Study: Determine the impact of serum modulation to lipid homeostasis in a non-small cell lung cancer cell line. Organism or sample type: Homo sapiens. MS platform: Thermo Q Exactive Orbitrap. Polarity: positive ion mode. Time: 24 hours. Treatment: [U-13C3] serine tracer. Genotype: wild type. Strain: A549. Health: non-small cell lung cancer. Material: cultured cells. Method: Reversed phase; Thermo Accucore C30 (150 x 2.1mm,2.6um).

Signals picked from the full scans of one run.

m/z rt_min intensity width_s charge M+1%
966.847 24.53 8.6e5 20 1 66
960.893 24.53 2.2e5 9 1 83
984.836 24.53 1.8e5 7 - -
804.488 24.53 1.2e5 98 - -
1058.292 24.53 1.2e5 6 - -
497.259 24.53 1.1e5 75 - -
499.367 24.53 1.0e5 63 - -
596.290 24.53 1.0e5 4 - -
271.115 24.53 9.9e4 22 - -
591.225 24.53 9.8e4 61 - -
625.518 24.53 9.6e4 8 - -
1350.371 24.54 3.4e5 9 2 112
281.050 24.54 2.5e5 146 - -
630.192 24.54 2.3e5 180 1 41
913.759 24.54 2.1e5 9 1 64
630.331 24.54 1.8e5 74 - -
764.573 24.54 1.8e5 15 1 58
960.835 24.54 1.7e5 6 1 92
704.210 24.54 1.7e5 21 - -
300.061 24.54 1.2e5 152 - -
541.290 24.54 1.1e5 10 - -
933.864 24.54 9.5e4 7 - -
628.194 24.55 6.5e5 897 - -
500.379 24.55 6.5e5 984 - -
372.100 24.55 2.4e5 166 - -
559.425 24.55 2.4e5 166 - -
776.231 24.55 2.3e5 147 - -
575.501 24.55 2.1e5 11 1 53
900.740 24.55 1.9e5 11 - -
606.553 24.55 1.7e5 11 - -
1206.329 24.55 1.4e5 19 - -
910.256 24.55 1.4e5 20 - -
649.631 24.55 1.2e5 479 - -
788.573 24.55 1.2e5 12 - -
523.490 24.55 1.1e5 50 - -
419.314 24.55 1.0e5 3 - -
640.659 24.55 1.0e5 11 - -
616.463 24.56 7.1e5 1057 - -
702.213 24.56 4.2e5 713 - -
730.582 24.56 3.2e5 7 1 49
913.696 24.56 2.1e5 6 1 65
604.348 24.56 1.5e5 160 - -
596.222 24.56 1.2e5 67 - -
906.671 24.56 1.2e5 13 - -
1228.297 24.56 1.1e5 24 - -
587.273 24.56 2.3e5 130 - -
934.878 24.56 2.2e5 7 1 70
465.215 24.56 1.5e5 126 - -
791.592 24.56 1.4e5 46 - -
590.228 24.56 1.2e5 5 - -
892.540 24.56 1.1e5 13 - -
984.272 24.56 1.1e5 16 - -
788.614 24.56 1.0e5 14 - -
558.421 24.57 7.6e5 983 - -
480.157 24.57 4.5e5 917 - -
549.487 24.57 3.7e5 8 - -
605.550 24.57 3.5e5 9 - -
716.617 24.57 3.5e5 7 1 50
943.843 24.57 1.7e5 18 - -
989.833 24.57 1.5e5 5 - -
341.304 24.57 1.3e5 79 - -
896.295 24.57 1.1e5 9 - -
572.307 24.57 9.7e4 39 - -
829.801 24.58 3.6e5 6 1 52
636.570 24.58 1.3e5 6 - -
1164.288 24.58 1.2e5 9 - -
760.462 24.58 1.1e5 29 - -
324.237 24.58 1.0e5 5 - -
615.450 24.58 9.4e4 32 - -
1073.306 24.58 9.2e4 12 - -
938.816 24.59 5.4e5 6 1 57
856.774 24.59 2.3e5 5 1 73
874.719 24.59 1.6e5 6 - -
1056.893 24.60 3.9e5 18 - -
1058.899 24.60 1.7e5 7 - -
852.247 24.60 1.1e5 5 - -
845.700 24.61 5.6e5 7 1 61
1000.780 24.61 1.5e5 24 - -
982.860 24.61 1.2e5 16 - -
887.744 24.62 2.4e5 7 1 72
629.550 24.62 1.0e5 11 - -
523.471 24.63 1.9e5 8 - -
538.287 24.63 9.8e4 56 - -
992.863 24.64 4.1e5 21 1 62
579.534 24.64 3.9e5 9 1 37
1387.880 24.65 3.7e5 6 2 167
794.760 24.65 9.2e4 4 - -
1057.898 24.66 3.4e5 15 - -
974.765 24.66 1.9e5 5 - -
1387.380 24.66 1.2e5 5 - -
484.348 24.66 1.2e5 111 - -
600.431 24.66 9.7e4 4 - -
240.232 24.66 9.3e4 68 - -
693.557 24.68 5.8e5 6 1 48
714.618 24.68 2.5e5 9 - -
1058.901 24.69 1.3e5 17 - -
994.869 24.69 1.2e5 21 - -
709.531 24.70 1.4e5 7 - -
1082.908 24.71 1.6e5 12 1 64
1019.881 24.71 1.2e5 20 - -
